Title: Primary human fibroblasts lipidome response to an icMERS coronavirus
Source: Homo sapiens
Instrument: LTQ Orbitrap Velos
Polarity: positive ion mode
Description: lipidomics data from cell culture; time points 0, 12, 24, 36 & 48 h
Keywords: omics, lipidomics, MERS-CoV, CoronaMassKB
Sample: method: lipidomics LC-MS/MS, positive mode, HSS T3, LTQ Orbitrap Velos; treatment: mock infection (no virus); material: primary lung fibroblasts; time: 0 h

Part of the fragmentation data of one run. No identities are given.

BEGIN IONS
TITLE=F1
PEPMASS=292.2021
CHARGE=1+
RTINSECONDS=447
209.1427 100
274.2397 56
210.2003 41
275.2328 32
219.1799 14
273.2998 12
260.1290 11
218.1754 10
250.2605 6
236.2880 5
END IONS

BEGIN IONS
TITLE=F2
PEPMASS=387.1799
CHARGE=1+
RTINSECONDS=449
104.9944 100
281.0807 47
263.0443 17
126.9332 16
265.0760 10
118.9648 6
233.0546 6
144.9565 5
369.1475 4
245.0562 4
END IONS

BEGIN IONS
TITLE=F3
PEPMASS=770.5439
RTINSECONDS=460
395.3347 100
495.8555 41
694.2809 37
617.3765 35
534.2549 30
753.5023 28
563.8322 24
339.3266 24
752.6920 23
528.4981 22
END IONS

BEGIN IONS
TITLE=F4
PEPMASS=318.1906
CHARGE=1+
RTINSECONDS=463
113.0595 100
138.0731 8
99.8718 7
END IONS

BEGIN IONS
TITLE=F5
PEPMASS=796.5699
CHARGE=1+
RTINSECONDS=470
399.4843 100
760.9694 40
722.2607 26
636.2948 16
669.4264 13
316.1775 12
398.2871 11
355.1801 11
723.1175 11
738.2925 10
END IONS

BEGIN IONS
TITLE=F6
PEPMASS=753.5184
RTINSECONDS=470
377.2622 100
376.2594 58
378.2652 54
669.0509 2
286.9887 2
188.9500 2
516.1371 2
304.8033 2
346.1845 2
253.7831 2
END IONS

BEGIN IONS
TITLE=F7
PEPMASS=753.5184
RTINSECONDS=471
377.3272 100
378.3098 60
376.3358 58
END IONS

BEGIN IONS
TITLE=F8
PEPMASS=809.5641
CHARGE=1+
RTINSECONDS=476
434.2791 100
433.3448 24
791.9021 21
750.3591 16
417.2063 14
624.6761 11
678.4233 9
534.4337 9
555.1901 8
376.4327 8
END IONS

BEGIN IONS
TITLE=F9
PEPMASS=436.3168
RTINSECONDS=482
377.2625 100
436.3158 34
378.2663 12
376.2625 10
182.2133 8
409.8250 8
273.7608 7
237.8773 7
180.9319 7
415.6619 7
END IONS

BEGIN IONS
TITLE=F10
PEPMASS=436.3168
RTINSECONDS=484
377.3707 100
376.3650 26
418.4552 17
378.4156 16
391.3511 9
419.3954 6
352.3166 4
374.2852 4
406.9463 3
253.2821 3
END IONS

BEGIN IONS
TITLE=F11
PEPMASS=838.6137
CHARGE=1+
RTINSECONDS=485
653.6276 100
821.3743 45
751.5664 39
778.9940 33
237.2389 29
461.2529 25
777.3502 25
467.4156 24
681.1569 23
793.9860 20
END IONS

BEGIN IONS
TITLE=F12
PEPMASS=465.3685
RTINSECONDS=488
378.3431 100
420.4220 79
402.3448 78
377.3596 58
447.3591 55
376.3952 46
448.3745 25
405.3689 21
388.3332 16
381.2251 8
END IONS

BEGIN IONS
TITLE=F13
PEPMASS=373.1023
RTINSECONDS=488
313.1977 100
123.0421 21
226.1703 17
123.8379 15
310.9412 15
137.0592 15
286.1903 14
230.1458 14
END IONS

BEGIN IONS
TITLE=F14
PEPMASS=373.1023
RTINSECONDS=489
313.2848 100
355.3216 97
299.2796 25
197.1493 24
255.2383 22
356.1013 21
341.3307 20
328.2691 19
317.2816 17
357.2377 16
END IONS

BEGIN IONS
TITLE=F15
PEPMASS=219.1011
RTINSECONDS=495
191.0929 100
192.0963 66
201.1272 55
135.0462 35
57.0403 29
219.1021 26
210.1537 23
149.0432 20
161.1277 13
173.1273 10
END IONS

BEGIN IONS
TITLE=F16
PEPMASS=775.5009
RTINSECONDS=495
399.2446 100
398.2409 60
400.2473 58
END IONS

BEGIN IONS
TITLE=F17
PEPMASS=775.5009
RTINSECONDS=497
399.2617 100
400.2501 63
398.2537 59
END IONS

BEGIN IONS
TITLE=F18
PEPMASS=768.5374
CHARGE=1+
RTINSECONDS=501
376.4037 100
393.4067 100
751.5488 99
608.0460 8
670.5705 6
711.3797 4
725.3930 3
244.1740 3
387.3140 3
END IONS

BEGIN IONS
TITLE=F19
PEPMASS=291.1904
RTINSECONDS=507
209.1004 100
273.2579 47
274.2036 47
149.0490 18
231.1163 18
218.1557 14
245.2057 12
263.3267 11
275.2196 9
235.1807 6
END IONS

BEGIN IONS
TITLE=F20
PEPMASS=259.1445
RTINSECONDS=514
217.0498 100
203.0294 37
241.2017 15
231.1911 8
201.0759 8
149.0653 6
137.0562 6
215.2138 5
199.0364 3
175.1421 2
END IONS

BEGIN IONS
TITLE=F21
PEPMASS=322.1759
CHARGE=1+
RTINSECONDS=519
266.2415 100
304.3322 70
276.2630 26
305.2534 24
277.2658 24
290.2203 17
238.1921 13
248.1543 12
263.3283 10
231.2243 9
END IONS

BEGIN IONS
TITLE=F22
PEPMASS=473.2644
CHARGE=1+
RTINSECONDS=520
456.3087 100
454.8278 86
417.2177 81
413.3587 79
455.5034 60
414.9856 55
428.3957 40
464.8758 39
371.4093 35
429.1290 34
END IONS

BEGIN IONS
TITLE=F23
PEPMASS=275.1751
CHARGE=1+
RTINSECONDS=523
257.1993 100
219.1168 43
149.0042 34
247.1886 26
215.2620 20
153.0311 20
231.1575 17
233.1036 16
229.2431 15
201.2041 12
END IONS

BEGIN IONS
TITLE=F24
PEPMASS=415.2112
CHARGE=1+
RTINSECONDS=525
119.0014 100
295.1048 22
397.1325 10
277.0735 10
133.1446 7
247.1268 6
126.9917 6
355.1597 5
398.2059 5
299.2821 4
END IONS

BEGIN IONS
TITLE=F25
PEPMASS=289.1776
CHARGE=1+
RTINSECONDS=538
271.2964 100
106.0449 34
261.2547 27
233.1700 22
107.1231 17
149.1447 16
231.1461 15
228.2697 13
229.2285 10
219.2528 10
END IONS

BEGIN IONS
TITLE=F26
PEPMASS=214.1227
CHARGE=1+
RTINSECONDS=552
196.1853 100
158.0503 83
172.1674 26
179.1320 15
143.8492 14
168.1433 12
210.1087 12
116.0916 10
157.1251 9
181.1856 7
END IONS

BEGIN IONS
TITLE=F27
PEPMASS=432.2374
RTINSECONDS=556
98.9839 100
387.1936 40
331.1306 39
210.9498 35
208.9531 28
128.9539 10
105.0698 8
268.8163 8
100.8650 8
212.2537 7
END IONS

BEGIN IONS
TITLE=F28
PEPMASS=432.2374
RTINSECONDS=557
387.2641 100
415.3289 85
320.9975 38
322.9431 32
369.3095 23
414.3124 17
374.4609 6
331.1635 6
319.1089 6
330.2477 6
END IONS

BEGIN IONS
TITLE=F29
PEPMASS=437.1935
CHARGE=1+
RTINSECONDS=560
392.3077 100
419.3884 57
210.1757 25
420.3391 21
391.3515 16
336.2178 14
363.3996 10
377.2288 10
228.2188 10
374.3542 8
END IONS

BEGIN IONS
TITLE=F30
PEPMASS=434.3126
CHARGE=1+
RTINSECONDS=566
376.2600 100
350.2437 91
416.2895 84
98.9844 34
434.3160 19
424.0197 18
333.1398 17
422.4581 14
294.8356 14
246.0782 13
END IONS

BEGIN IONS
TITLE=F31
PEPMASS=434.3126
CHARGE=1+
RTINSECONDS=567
416.3557 100
376.3651 22
389.2307 16
323.0232 15
390.4717 11
335.0090 11
321.0943 9
388.3104 9
417.3298 9
374.1937 8
END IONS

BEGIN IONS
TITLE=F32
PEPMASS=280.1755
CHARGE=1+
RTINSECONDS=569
263.1615 100
264.2094 36
145.0352 33
146.0643 30
89.0198 25
245.2655 22
235.1889 14
223.1702 12
207.0556 12
151.0135 10
END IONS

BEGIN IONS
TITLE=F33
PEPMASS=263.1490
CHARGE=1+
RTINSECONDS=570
245.1921 100
217.1147 92
141.0291 88
132.0889 51
207.0907 51
235.2553 14
189.1931 12
227.2092 11
221.1659 11
205.2184 10
END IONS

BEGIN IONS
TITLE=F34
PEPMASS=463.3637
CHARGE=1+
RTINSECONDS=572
376.3588 100
446.2556 35
445.2170 28
403.3018 22
390.3757 22
407.2514 19
418.4097 8
417.3714 7
454.7735 6
405.3824 6
END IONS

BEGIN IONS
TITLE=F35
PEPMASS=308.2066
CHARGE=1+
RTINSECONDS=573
266.9888 100
207.1113 99
290.2062 94
101.9219 82
128.9516 74
129.1499 74
152.9245 73
109.1037 73
239.9416 71
END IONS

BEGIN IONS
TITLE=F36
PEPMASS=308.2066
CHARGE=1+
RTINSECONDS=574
290.2286 100
291.2374 19
234.1901 16
252.2414 15
250.1868 14
207.2261 13
248.2306 12
208.1888 12
272.7183 12
151.0756 10
END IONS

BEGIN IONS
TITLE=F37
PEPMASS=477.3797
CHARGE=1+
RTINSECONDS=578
102.0694 100
460.2253 53
439.4408 45
376.3721 34
469.1463 32
421.2716 31
459.2487 30
419.4896 27
417.2768 23
250.2534 22
END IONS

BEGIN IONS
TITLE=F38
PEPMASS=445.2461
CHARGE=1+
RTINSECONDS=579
429.1398 100
427.2543 28
428.2530 14
436.8221 11
399.3679 8
369.2046 7
267.2692 5
279.1986 4
371.4578 4
385.0510 4
END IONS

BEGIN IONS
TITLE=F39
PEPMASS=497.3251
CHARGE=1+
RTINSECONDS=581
410.3349 100
479.4490 72
480.4890 60
437.3142 35
452.3288 32
441.5042 18
488.9678 18
297.3530 16
465.4174 15
424.2775 14
END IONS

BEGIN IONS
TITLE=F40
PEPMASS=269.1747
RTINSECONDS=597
251.1913 100
195.1206 46
233.2614 14
213.2102 11
237.2107 10
223.1814 9
209.1768 6
227.1936 6
210.9247 5
241.2018 4
END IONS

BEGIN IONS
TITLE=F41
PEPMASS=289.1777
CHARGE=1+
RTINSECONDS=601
271.1754 100
106.0345 39
149.0507 19
227.2251 17
261.2350 16
107.0837 15
167.1458 13
177.1260 12
171.0731 12
88.1089 12
END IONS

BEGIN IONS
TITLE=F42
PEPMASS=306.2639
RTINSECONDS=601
149.0593 100
288.2316 72
109.1013 60
171.1015 47
274.1013 35
173.9646 35
288.1918 31
110.8814 30
END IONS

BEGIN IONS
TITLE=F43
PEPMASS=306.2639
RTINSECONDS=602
289.2626 100
288.2396 68
261.2042 13
171.0738 13
233.1803 12
251.1665 11
278.2704 10
263.1607 9
265.1312 8
232.2675 8
END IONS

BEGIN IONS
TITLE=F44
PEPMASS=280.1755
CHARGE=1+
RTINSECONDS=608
144.9529 100
263.1575 85
89.0200 51
262.2760 47
150.9312 43
207.0822 35
206.0907 27
188.1523 5
205.1493 5
234.2596 4
END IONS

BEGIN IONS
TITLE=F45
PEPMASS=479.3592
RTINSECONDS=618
392.2537 100
402.2385 61
308.1972 26
374.2431 21
102.1275 14
479.3573 9
332.1940 5
103.1312 5
423.1381 4
243.1913 3
END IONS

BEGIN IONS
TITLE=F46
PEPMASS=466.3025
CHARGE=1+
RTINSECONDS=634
291.1942 100
337.1869 62
375.2513 49
319.1763 26
235.1190 14
320.1845 9
236.1268 6
421.2440 6
253.1286 3
263.1139 2
END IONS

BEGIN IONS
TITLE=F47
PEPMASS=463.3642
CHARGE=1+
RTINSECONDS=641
376.4483 100
446.2412 68
445.3197 59
418.4925 23
405.3402 22
419.4664 18
403.1145 18
455.0087 15
431.4787 9
362.3840 7
END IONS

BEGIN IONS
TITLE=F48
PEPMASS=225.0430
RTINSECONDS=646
105.0333 100
166.9573 57
209.0289 34
211.0078 9
184.8893 8
207.1738 6
197.0956 5
123.0801 4
109.1015 4
123.1165 3
END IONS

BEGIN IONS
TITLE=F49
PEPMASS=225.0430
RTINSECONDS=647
207.1529 100
209.0323 69
104.9694 60
167.1027 18
189.1999 18
123.0425 15
211.0869 10
109.0907 9
169.0616 9
197.2014 7
END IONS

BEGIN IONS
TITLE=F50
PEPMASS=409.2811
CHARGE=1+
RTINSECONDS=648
391.3815 100
392.4226 41
349.2596 32
363.3036 20
374.3074 17
373.3403 15
377.1948 13
351.4293 13
311.3021 10
365.1933 10
END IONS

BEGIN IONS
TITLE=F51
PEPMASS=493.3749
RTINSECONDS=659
392.3107 100
102.0438 39
448.4695 17
475.4612 15
476.4252 14
435.1769 5
394.3983 4
430.4411 3
393.3869 3
433.3679 3
END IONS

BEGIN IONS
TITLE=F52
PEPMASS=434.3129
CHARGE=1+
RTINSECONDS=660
350.3753 100
416.4074 61
102.0628 59
425.4481 51
417.3867 36
322.9822 27
376.3669 27
371.2770 22
320.9802 20
389.4187 18
END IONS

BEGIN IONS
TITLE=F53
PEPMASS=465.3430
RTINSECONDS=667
392.2541 100
308.1959 33
374.2427 30
309.2304 8
422.4169 7
211.9363 7
433.9807 7
385.3471 6
97.8806 6
160.1203 5
END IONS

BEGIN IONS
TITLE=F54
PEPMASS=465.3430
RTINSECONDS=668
421.2921 100
392.3087 81
319.2127 27
448.2867 12
447.2325 10
405.2112 7
420.4427 7
337.2375 5
406.3030 3
375.3798 2
END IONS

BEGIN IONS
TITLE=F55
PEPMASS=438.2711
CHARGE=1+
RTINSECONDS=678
393.2574 100
309.2003 60
375.2473 49
308.1967 32
392.2540 11
374.2411 6
128.9534 3
338.2314 3
378.8402 2
END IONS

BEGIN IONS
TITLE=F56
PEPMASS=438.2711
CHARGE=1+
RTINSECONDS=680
421.2878 100
393.2963 72
420.6570 10
392.3164 9
419.6819 2
END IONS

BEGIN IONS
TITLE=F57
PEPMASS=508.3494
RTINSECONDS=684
491.3046 100
490.5580 87
489.9001 57
448.3193 44
463.3205 42
492.3225 40
464.0675 38
396.4794 37
423.4368 36
404.3225 35
END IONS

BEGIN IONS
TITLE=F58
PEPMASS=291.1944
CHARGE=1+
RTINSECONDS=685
273.2081 100
263.2715 20
169.0531 20
235.2214 18
151.0270 17
193.0685 13
149.0794 11
245.2502 10
259.2832 10
255.2576 9
END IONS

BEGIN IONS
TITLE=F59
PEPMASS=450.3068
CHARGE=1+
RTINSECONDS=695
392.4033 100
432.3048 45
433.3809 31
418.3323 23
377.3447 11
348.2824 10
406.9745 8
441.9443 7
349.2872 7
415.3447 7
END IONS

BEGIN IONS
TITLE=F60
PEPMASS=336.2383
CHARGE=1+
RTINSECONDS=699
291.1539 100
318.2959 40
235.1188 13
294.3249 8
292.1611 6
218.1474 4
319.1155 4
276.3181 3
207.1808 3
280.1075 3
END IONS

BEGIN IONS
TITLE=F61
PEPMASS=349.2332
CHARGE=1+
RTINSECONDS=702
331.3124 100
303.2469 25
291.2371 24
313.2227 13
149.0240 13
229.1430 12
265.1891 11
289.2050 10
332.2778 10
292.3250 10
END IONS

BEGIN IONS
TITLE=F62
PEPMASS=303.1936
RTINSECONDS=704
285.2381 100
247.2161 32
257.3177 24
261.1924 23
181.1441 21
229.1446 16
219.1934 14
275.2580 14
149.0169 14
243.2802 12
END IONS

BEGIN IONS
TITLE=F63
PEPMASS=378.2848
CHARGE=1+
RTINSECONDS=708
333.2535 100
266.1851 85
140.1071 14
251.1616 6
224.1863 4
128.9538 2
END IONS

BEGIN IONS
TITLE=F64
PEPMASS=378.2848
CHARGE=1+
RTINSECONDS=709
333.3230 100
266.1933 88
360.3181 10
361.3665 6
292.9749 3
334.2484 2
369.9617 2
267.0790 2
END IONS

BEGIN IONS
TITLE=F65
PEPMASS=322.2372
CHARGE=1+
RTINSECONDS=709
322.2414 100
266.1391 19
98.0599 15
234.1119 12
184.1687 11
304.2566 10
304.2293 7
127.8606 7
205.2229 6
203.9532 6
END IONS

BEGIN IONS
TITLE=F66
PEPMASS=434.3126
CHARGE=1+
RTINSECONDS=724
417.2577 100
322.7514 77
416.3291 68
376.3329 57
320.8693 50
374.2556 33
324.9266 28
377.3147 24
371.0002 24
399.3657 21
END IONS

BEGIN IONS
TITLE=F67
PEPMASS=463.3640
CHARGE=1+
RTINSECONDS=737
418.4128 100
445.4825 40
376.3831 35
446.2523 21
405.3641 8
352.3670 8
454.4663 5
389.3333 5
419.2800 5
451.7107 5
END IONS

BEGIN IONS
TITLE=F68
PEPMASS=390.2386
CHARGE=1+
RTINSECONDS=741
306.1913 100
307.1559 21
372.2771 7
362.2686 6
223.1326 5
END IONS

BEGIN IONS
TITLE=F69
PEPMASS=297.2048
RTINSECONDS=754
279.2231 100
251.1780 16
233.2463 12
255.2204 10
261.2530 10
237.2144 9
219.2188 8
126.9692 8
281.1513 8
112.9884 8
END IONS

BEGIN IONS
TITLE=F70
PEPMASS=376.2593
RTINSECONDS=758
358.3240 100
293.1923 70
292.1719 60
359.2261 33
302.1898 33
306.2242 28
220.2130 21
331.2422 16
319.0822 13
316.1661 12
END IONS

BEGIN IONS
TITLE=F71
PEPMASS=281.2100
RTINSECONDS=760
263.2573 100
245.2167 35
169.0900 11
221.2783 9
223.1227 8
207.1342 8
123.0070 8
235.2532 7
97.0518 6
197.1798 6
END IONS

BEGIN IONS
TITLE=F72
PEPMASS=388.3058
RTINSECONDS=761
388.3081 100
304.1655 13
371.3070 4
233.1527 3
306.1830 2
128.9523 1
362.9234 1
203.1067 1
359.2456 1
231.2385 1
END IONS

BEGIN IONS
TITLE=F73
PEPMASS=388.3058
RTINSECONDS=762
371.3529 100
343.1660 80
304.2369 35
370.3354 31
325.2343 20
380.3175 11
305.2938 11
233.1123 11
290.3073 10
355.3814 10
END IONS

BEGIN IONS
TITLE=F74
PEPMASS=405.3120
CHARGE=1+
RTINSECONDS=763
170.1541 100
387.3329 41
169.1641 31
265.3342 24
396.8766 8
348.6520 7
388.3980 7
347.3968 6
279.1947 6
123.0260 5
END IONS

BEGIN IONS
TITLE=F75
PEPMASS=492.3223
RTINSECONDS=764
475.4271 100
474.5332 40
432.0983 12
447.4449 10
393.4506 10
380.3118 9
473.8463 8
392.3660 8
385.9958 8
436.2955 7
END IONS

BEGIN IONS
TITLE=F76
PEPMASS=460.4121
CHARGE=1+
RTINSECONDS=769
348.3291 100
321.2933 28
349.3382 11
140.0502 8
347.3596 7
404.3029 4
442.4083 4
322.3367 3
443.2702 3
400.2924 2
END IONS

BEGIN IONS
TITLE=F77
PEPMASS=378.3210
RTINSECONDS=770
360.2485 100
128.9534 98
295.1850 92
154.9449 83
292.9873 82
254.0608 81
90.8930 78
END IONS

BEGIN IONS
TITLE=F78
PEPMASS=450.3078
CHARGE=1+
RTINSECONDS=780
392.3457 100
432.2355 44
433.1909 31
415.2682 15
366.3108 13
424.7943 12
391.3500 11
405.2498 11
394.3296 11
309.2782 11
END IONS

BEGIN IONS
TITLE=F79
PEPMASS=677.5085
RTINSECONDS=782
538.4558 100
565.4198 66
474.4164 25
645.6117 20
572.6429 17
643.7035 16
539.4072 13
630.6346 12
660.5061 5
573.6392 5
END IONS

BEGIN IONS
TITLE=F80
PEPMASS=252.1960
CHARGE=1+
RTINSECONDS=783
229.9223 100
232.0559 69
162.8586 67
212.2120 66
179.8578 66
131.1707 60
194.2078 57
203.0445 57
126.1645 55
END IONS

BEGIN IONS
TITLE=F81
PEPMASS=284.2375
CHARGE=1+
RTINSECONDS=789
256.2762 100
266.2253 83
267.2246 58
154.0776 45
225.2015 43
149.0700 31
228.1261 29
239.1935 25
224.1341 22
248.1207 19
END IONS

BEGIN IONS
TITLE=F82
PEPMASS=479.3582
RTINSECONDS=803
392.2540 100
308.1967 23
374.2418 20
128.9533 7
429.2939 7
152.0114 6
439.3293 6
148.0367 5
255.9578 5
209.7914 5
END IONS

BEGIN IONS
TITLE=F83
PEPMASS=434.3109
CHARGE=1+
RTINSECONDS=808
376.4488 100
323.0450 95
426.0154 85
417.4096 74
371.4377 38
321.0719 34
322.1555 32
402.6783 30
325.1531 29
398.2067 27
END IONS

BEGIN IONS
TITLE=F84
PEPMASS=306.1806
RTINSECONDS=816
222.1463 100
223.1453 65
250.1975 20
289.2052 13
180.1138 12
224.0017 12
278.2221 12
184.1870 10
164.1013 9
229.0469 9
END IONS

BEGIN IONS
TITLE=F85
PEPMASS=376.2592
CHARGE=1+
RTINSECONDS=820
358.2787 100
293.1949 56
359.3266 44
302.3175 33
331.3495 23
334.3126 18
275.3427 13
220.2116 13
318.2211 11
209.1555 11
END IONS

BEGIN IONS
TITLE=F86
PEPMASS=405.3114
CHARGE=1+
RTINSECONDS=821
170.1006 100
169.0922 39
387.3594 11
187.1881 9
292.2789 9
155.1771 4
348.3007 4
219.2462 4
279.3065 3
171.0709 3
END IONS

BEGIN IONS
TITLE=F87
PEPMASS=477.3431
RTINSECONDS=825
390.2629 100
459.3798 14
421.2886 13
460.3116 10
420.3931 5
417.1756 5
364.3228 4
432.3720 4
102.1320 3
419.2330 2
END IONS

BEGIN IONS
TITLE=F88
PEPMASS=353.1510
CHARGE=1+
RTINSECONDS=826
335.2708 100
295.2256 21
233.2426 11
291.3275 10
297.3598 8
271.2100 8
309.1043 8
213.2168 7
270.3171 7
237.2037 5
END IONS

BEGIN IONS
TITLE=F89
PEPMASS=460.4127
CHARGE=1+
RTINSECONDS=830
348.2768 100
321.3755 29
140.0538 11
349.3242 10
442.3250 9
347.2811 7
443.2679 7
397.2897 3
404.3175 3
322.3990 3
END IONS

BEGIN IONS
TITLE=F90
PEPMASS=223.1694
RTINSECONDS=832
205.1761 100
167.1504 23
177.1115 16
207.0412 15
149.0558 13
137.1413 10
153.0456 9
181.1826 9
139.1419 9
165.0977 8
END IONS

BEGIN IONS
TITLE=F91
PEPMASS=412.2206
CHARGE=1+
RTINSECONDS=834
355.1501 100
356.1578 76
412.2202 70
313.1520 21
369.2140 4
257.0903 3
END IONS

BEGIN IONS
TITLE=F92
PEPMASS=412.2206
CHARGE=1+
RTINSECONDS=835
356.2416 100
355.2653 39
369.3151 17
395.4130 10
313.2490 10
394.4053 7
357.2897 6
370.3020 4
287.3588 3
367.4080 3
END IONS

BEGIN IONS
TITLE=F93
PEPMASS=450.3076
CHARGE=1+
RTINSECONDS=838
392.2759 100
432.3274 18
391.2595 10
433.3041 9
390.4003 8
365.0958 6
405.2444 6
410.1290 5
377.3011 4
369.3567 3
END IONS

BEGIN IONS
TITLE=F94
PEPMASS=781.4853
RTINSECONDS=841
390.3676 100
763.4245 13
745.7761 13
661.9428 11
721.5120 11
781.4881 11
723.6913 11
695.4181 10
697.2788 10
576.1989 9
END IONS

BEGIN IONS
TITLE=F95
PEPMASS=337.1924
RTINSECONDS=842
319.2712 100
281.1816 65
301.1979 19
277.1829 19
309.1880 18
235.2141 13
295.2615 13
209.0978 12
305.3145 10
122.9297 9
END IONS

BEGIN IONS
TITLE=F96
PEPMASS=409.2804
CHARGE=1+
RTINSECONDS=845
391.3394 100
349.2237 19
333.3649 14
367.1787 13
392.4002 13
335.3639 11
251.2562 11
337.2697 10
353.4384 9
351.2049 8
END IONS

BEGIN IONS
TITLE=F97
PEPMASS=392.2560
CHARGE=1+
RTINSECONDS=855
308.1874 100
307.1845 72
374.2433 23
306.1819 21
207.1130 3
309.1757 3
224.1112 2
END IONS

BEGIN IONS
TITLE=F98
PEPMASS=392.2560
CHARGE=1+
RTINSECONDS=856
374.3364 100
307.2742 46
308.2391 38
306.2603 14
290.2536 4
289.2300 4
363.3251 3
309.2108 2
END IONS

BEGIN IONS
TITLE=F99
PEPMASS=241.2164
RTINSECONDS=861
223.1789 100
137.0272 43
165.1487 38
205.1648 37
195.1511 8
153.1200 8
109.0823 7
163.2035 6
157.0051 6
121.1086 5
END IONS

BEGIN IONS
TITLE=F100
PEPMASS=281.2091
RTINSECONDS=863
263.2169 100
245.2831 23
223.1922 11
235.2176 9
225.1169 8
239.2002 6
221.2124 6
123.0645 6
207.2417 5
161.1118 5
END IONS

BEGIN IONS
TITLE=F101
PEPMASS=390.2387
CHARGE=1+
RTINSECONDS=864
306.1898 100
307.1283 17
390.2386 14
362.2558 5
223.0842 4
END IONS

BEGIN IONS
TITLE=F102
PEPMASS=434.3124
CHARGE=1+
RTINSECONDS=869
416.2906 100
417.2919 38
389.3842 37
425.8622 34
379.0440 31
323.0162 31
425.2303 23
322.1625 22
374.3962 21
321.0379 19
END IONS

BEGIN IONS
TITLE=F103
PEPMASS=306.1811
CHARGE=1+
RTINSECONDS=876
223.1605 100
222.1848 51
184.2244 45
183.2115 34
288.3079 23
261.1239 17
289.2459 10
250.1957 7
233.1832 7
139.0463 6
END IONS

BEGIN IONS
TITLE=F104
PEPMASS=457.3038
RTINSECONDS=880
399.3303 100
439.3827 41
440.3646 19
397.4495 17
401.3558 11
313.3214 9
383.4353 9
398.3636 8
309.3797 8
286.2968 7
END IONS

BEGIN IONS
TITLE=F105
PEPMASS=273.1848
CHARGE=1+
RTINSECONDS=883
255.1875 100
217.1389 37
151.0680 8
149.1033 7
213.1070 7
215.1559 7
203.1473 6
175.1185 5
189.0858 4
199.1583 4
END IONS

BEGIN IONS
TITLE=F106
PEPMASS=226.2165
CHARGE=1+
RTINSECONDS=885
208.1567 100
209.1628 63
166.1035 27
180.1568 26
110.1345 13
184.0780 12
138.0895 12
100.0643 11
125.0907 10
192.1748 8
END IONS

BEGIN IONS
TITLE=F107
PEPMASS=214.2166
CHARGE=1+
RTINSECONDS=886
197.1582 100
57.0680 72
196.1944 71
100.0656 52
71.0533 45
187.1732 40
155.1880 36
113.1045 31
157.0389 27
60.0921 26
END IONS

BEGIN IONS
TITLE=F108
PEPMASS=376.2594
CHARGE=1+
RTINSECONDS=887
358.2825 100
293.2823 14
98.0223 12
359.3127 12
302.2766 10
331.2086 9
345.3532 4
123.0642 4
316.3095 4
303.2000 4
END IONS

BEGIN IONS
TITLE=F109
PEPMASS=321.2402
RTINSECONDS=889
303.2553 100
263.2216 19
191.2332 19
275.2998 16
261.1808 14
223.2801 13
293.3290 12
233.1196 11
149.0923 9
195.1495 8
END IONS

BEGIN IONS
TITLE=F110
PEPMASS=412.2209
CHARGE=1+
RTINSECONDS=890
355.1507 100
356.1582 81
412.2207 75
313.1526 20
369.2153 4
257.0902 3
END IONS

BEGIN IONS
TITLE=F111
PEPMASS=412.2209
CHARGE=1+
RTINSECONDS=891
356.1935 100
355.1943 35
369.3484 14
313.1815 8
357.2062 6
395.3634 4
394.3471 3
367.3617 3
END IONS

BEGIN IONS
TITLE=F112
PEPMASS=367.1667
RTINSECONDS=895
309.0269 100
349.2619 64
340.0283 22
331.3698 15
307.2623 11
239.2483 10
350.3374 9
311.2163 9
265.1556 7
149.1101 5
END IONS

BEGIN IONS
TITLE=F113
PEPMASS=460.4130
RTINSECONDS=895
460.4125 100
140.1434 13
348.2863 11
321.2767 6
128.9532 1
347.2924 1
445.2502 1
442.3652 1
137.8312 1
342.1932 1
END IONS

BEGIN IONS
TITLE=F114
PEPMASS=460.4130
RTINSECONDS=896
348.3385 100
321.3659 29
443.3759 14
140.1533 13
349.3181 9
381.3391 5
404.3201 5
415.4555 5
379.2840 4
452.1233 4
END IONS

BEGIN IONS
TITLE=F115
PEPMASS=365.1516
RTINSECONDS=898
347.2887 100
305.3798 26
307.3354 19
243.2179 13
263.2859 8
247.1883 7
348.3647 7
149.1713 7
320.3061 5
322.2960 5
END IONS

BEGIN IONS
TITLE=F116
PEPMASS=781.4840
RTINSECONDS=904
722.5203 100
763.4864 90
390.3287 70
738.1296 58
723.4182 57
694.6440 52
721.4949 43
764.4062 38
679.8193 38
746.7009 37
END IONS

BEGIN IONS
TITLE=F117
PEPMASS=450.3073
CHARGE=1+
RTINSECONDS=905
392.3105 100
433.3521 51
432.3724 47
391.3425 39
405.3085 28
387.3598 17
390.3421 13
389.2898 11
406.8177 10
365.2256 9
END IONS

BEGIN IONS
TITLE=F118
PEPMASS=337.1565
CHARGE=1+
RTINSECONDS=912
319.2654 100
301.2668 13
281.1683 12
291.2981 8
191.1423 6
235.1992 5
209.1652 5
277.2073 5
109.0107 5
149.1929 5
END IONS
